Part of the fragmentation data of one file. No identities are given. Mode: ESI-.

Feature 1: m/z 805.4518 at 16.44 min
m/z (Th),INTENSITY
85.030,16
89.025,12
101.024,43
113.025,26
161.046,31
391.285,12
475.378,86
476.383,16
637.433,72
638.439,18
769.472,100
770.480,27
805.450,8

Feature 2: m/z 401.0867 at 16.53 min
m/z (Th),INTENSITY
121.030,100
122.033,5
181.066,5
225.056,9
313.072,41
314.076,5
357.061,7
401.087,7

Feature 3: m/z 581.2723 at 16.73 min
m/z (Th),INTENSITY
125.024,12
161.046,10
221.067,17
261.186,10
396.216,100
396.718,35
397.219,7
453.338,8
455.353,29
456.354,8
497.365,11
523.377,19
537.358,10
551.377,7
569.385,34
570.387,12

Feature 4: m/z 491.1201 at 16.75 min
m/z (Th),INTENSITY
89.024,100
148.161,66
236.259,71
402.737,72

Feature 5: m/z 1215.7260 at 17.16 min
m/z (Th),INTENSITY
161.045,19
391.286,17
475.378,63
476.384,11
619.423,19
637.432,34
679.447,10
799.483,94
800.488,21
841.496,100
842.503,23

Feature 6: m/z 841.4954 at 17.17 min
m/z (Th),INTENSITY
89.024,17
101.024,79
113.024,51
119.035,12
125.024,15
161.046,29
391.285,24
475.378,100
476.383,18
619.424,17
637.433,39
799.483,92
800.488,26
841.496,24

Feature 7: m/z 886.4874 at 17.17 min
m/z (Th),INTENSITY
101.024,97
113.024,70
125.024,21
161.046,38
391.285,28
475.378,100
476.383,51
619.423,19
637.433,40
638.432,28
799.483,98
800.488,86
841.497,48
842.503,42

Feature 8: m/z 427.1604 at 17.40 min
m/z (Th),INTENSITY
59.014,31
71.014,12
78.959,23
89.024,12
96.960,47
96.969,100
102.011,14
117.035,29
120.022,12
135.045,21
153.092,32
171.102,35
201.128,19
227.039,10
229.124,13
243.033,11
245.048,58
266.061,11
289.038,14
291.124,48

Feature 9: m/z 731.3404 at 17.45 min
m/z (Th),INTENSITY
161.046,25
221.067,8
353.108,11
553.293,39
553.794,18
619.312,50
619.819,42
620.319,9
621.434,8
685.338,100
685.834,73
686.337,26

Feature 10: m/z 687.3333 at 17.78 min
m/z (Th),INTENSITY
143.035,9
149.046,40
159.030,6
161.046,33
179.056,21
191.056,18
221.067,48
311.097,6
323.098,8
353.108,100
354.111,10
621.440,12
622.439,10

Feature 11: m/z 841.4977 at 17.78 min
m/z (Th),INTENSITY
89.025,15
99.009,7
101.024,53
112.016,8
113.024,50
119.035,8
125.024,12
143.035,15
161.046,20
391.285,19
475.378,84
476.383,16
571.401,8
637.432,35
638.438,7
799.483,100
800.488,31

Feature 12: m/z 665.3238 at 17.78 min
m/z (Th),INTENSITY
143.035,15
149.045,23
159.030,13
161.046,52
179.056,15
191.056,11
221.067,19
353.108,31
553.293,100
553.794,47
554.300,9
619.312,57
619.818,30
621.439,19

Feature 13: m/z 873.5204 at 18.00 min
m/z (Th),INTENSITY
101.024,55
113.025,22
115.040,6
143.035,9
161.046,24
391.285,12
475.378,80
476.382,14
619.423,14
637.432,37
638.438,8
783.489,100
784.491,31

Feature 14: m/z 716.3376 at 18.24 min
m/z (Th),INTENSITY
149.046,11
161.046,31
191.056,37
263.076,10
323.098,24
455.139,25
472.266,12
538.289,10
604.307,46
604.813,26
621.439,13
670.333,100
670.833,61
671.335,17

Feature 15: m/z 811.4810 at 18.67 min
m/z (Th),INTENSITY
85.030,19
89.025,15
101.024,40
113.024,26
161.046,26
391.285,18
475.378,100
476.383,17
619.424,23
637.433,53
638.438,11
769.472,39
770.480,9
811.484,7

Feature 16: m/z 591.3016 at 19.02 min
m/z (Th),INTENSITY
125.025,10
129.019,4
131.035,5
143.035,13
159.030,21
161.046,82
162.049,4
179.056,9
221.067,6
464.270,10
464.771,6
545.298,100
545.798,62
546.296,11

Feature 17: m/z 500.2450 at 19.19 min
m/z (Th),INTENSITY
111.009,15
113.024,100
119.035,53
133.972,13
157.014,44
161.046,13
162.840,29
169.957,12
176.934,13
213.103,13
274.097,12
396.217,56
455.353,49

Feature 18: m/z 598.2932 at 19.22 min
m/z (Th),INTENSITY
125.024,18
131.035,19
143.035,20
159.030,18
161.046,100
179.056,77
221.067,54
323.099,16
457.367,13
471.262,11
552.284,65
552.788,47
553.288,14

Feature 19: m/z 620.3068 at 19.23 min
m/z (Th),INTENSITY
131.035,28
143.035,36
154.051,9
159.030,15
161.046,85
179.056,99
202.072,72
221.067,100
263.078,10
323.098,14
457.370,8
573.809,30
574.311,12

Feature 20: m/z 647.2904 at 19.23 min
m/z (Th),INTENSITY
71.014,100
73.030,13
85.030,15
87.009,12
89.024,72
93.035,16
101.024,58
101.026,12
101.040,13
113.024,32
113.026,9
119.035,36
119.050,36
119.052,9
141.128,16
141.130,10
143.035,8
155.108,17
155.109,9
157.122,18
157.124,28
157.125,9
161.046,7
171.947,7
179.055,9
179.057,14
199.132,6
199.134,13
203.142,8
203.144,17
203.147,8
481.222,12
481.226,20
481.230,22
481.235,15
481.239,8

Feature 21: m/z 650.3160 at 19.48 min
m/z (Th),INTENSITY
143.035,8
149.046,26
159.030,9
161.046,50
191.056,100
203.056,8
263.078,12
323.098,81
459.385,9
472.266,14
472.768,8
538.289,13
538.789,9
604.307,18
604.814,10
621.440,24
622.439,13

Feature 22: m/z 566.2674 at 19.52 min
m/z (Th),INTENSITY
261.186,6
396.216,100
396.715,44
397.219,7
455.353,7
497.361,4
523.377,5
537.360,4

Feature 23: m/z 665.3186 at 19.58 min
m/z (Th),INTENSITY
143.035,18
149.046,25
161.046,81
179.057,27
191.056,33
221.067,25
353.108,33
538.288,54
538.789,39
553.293,76
553.793,49
619.312,100
619.818,62
620.318,19
621.439,24

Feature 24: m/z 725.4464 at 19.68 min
m/z (Th),INTENSITY
83.014,27
85.030,78
87.009,19
89.024,19
95.014,20
101.024,99
113.024,91
133.826,19
159.030,24
161.046,33
391.286,21
475.378,76
476.384,100
476.671,20
477.388,44
570.764,21
604.861,20
619.424,47
620.424,75
637.433,45
638.439,25

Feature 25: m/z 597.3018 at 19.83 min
m/z (Th),INTENSITY
125.024,42
143.035,28
159.030,17
161.046,100
179.057,51
195.923,13
203.056,42
205.903,12
221.067,19
245.068,18
246.134,14
298.090,12
305.088,21
320.662,12
442.032,13
462.299,14
512.975,13
552.289,15
553.293,21
553.794,22

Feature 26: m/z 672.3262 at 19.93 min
m/z (Th),INTENSITY
143.035,4
149.046,17
161.046,11
173.046,3
191.056,100
192.060,6
233.067,5
263.077,4
293.088,5
323.098,53
324.102,5
459.385,6
621.438,13
622.439,5

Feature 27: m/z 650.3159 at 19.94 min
m/z (Th),INTENSITY
143.035,12
149.046,23
159.030,18
161.046,100
191.056,65
323.097,31
459.385,16
472.266,35
472.767,13
538.288,11
538.794,12
604.308,58
604.812,30
621.439,34
622.439,12

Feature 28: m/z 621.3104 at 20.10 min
m/z (Th),INTENSITY
131.035,21
143.035,26
149.046,6
159.030,8
159.980,4
161.046,68
179.056,100
180.059,6
221.067,62
245.068,4
263.078,5
323.098,22
459.385,8
553.299,7
612.614,4

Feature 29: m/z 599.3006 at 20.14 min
m/z (Th),INTENSITY
125.025,20
131.035,21
143.035,32
159.030,20
161.046,100
179.056,80
180.060,9
221.067,53
263.077,9
323.098,17
459.385,18
472.266,8
553.293,75
553.793,37
554.295,9

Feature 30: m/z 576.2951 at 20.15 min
m/z (Th),INTENSITY
125.024,24
129.020,5
131.035,23
143.035,30
149.045,5
159.030,22
161.046,100
179.056,74
221.067,52
263.077,7
323.097,14
459.384,18
460.388,5
472.266,6
553.295,17
553.797,13

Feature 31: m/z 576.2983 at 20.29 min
m/z (Th),INTENSITY
125.024,25
131.035,18
143.035,26
149.046,5
159.030,25
161.046,100
179.056,60
221.067,48
263.077,6
323.098,17
459.385,15
460.387,5
553.292,21
553.794,11

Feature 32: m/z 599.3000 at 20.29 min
m/z (Th),INTENSITY
125.024,24
131.035,13
143.035,22
149.046,9
159.030,19
161.046,100
162.049,7
179.057,73
221.067,45
263.078,5
273.760,5
323.098,14
459.385,13
553.293,63
553.793,37

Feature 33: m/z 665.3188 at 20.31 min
m/z (Th),INTENSITY
143.035,10
159.030,8
161.046,42
179.057,10
221.067,8
323.098,5
472.266,5
553.293,60
553.793,35
619.312,100
619.818,63
620.318,14
621.438,11

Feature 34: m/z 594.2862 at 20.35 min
m/z (Th),INTENSITY
125.024,24
131.035,23
143.035,25
149.046,5
161.046,71
179.056,100
180.060,7
181.094,5
221.067,68
240.100,5
245.066,7
263.078,7
264.082,6
323.097,23
369.340,5
381.872,5
459.385,10

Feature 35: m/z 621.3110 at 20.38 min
m/z (Th),INTENSITY
131.035,22
143.035,27
159.030,7
161.046,74
179.056,100
185.128,4
221.067,76
222.070,5
263.077,8
323.098,15
325.237,5
341.002,4
382.800,5
459.381,9
553.799,5

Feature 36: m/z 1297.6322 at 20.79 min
m/z (Th),INTENSITY
149.045,21
191.056,100
305.088,22
323.098,52
784.491,17
1060.579,24
1078.595,59
1079.588,37
1192.627,64
1193.617,45
1210.629,81
1211.640,59

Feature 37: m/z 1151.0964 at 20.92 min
m/z (Th),INTENSITY
161.046,15
179.056,17
221.067,15
784.490,12
945.538,8
946.551,20
1089.579,8
1090.587,53
1091.596,18
1107.588,28
1108.592,100
1109.597,38

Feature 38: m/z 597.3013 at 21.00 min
m/z (Th),INTENSITY
125.024,27
128.005,8
131.035,24
143.035,30
159.030,13
161.046,100
179.056,59
203.056,10
221.067,32
237.227,8
245.066,11
250.022,8
251.970,9
323.098,11
337.805,9
340.330,9
459.385,14
524.227,9
553.293,18
553.794,23

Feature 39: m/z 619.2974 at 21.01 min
m/z (Th),INTENSITY
131.035,25
143.035,35
149.046,7
159.030,15
161.046,100
179.057,61
203.056,9
221.067,47
323.098,14
459.385,12
460.387,5
544.290,7
553.295,22
553.794,14
603.429,7

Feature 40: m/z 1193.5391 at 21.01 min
m/z (Th),INTENSITY
179.056,15
221.066,14
783.488,13
945.538,21
946.551,7
1089.578,57
1090.587,22
1107.588,100
1108.591,35
1149.606,23
1150.605,9
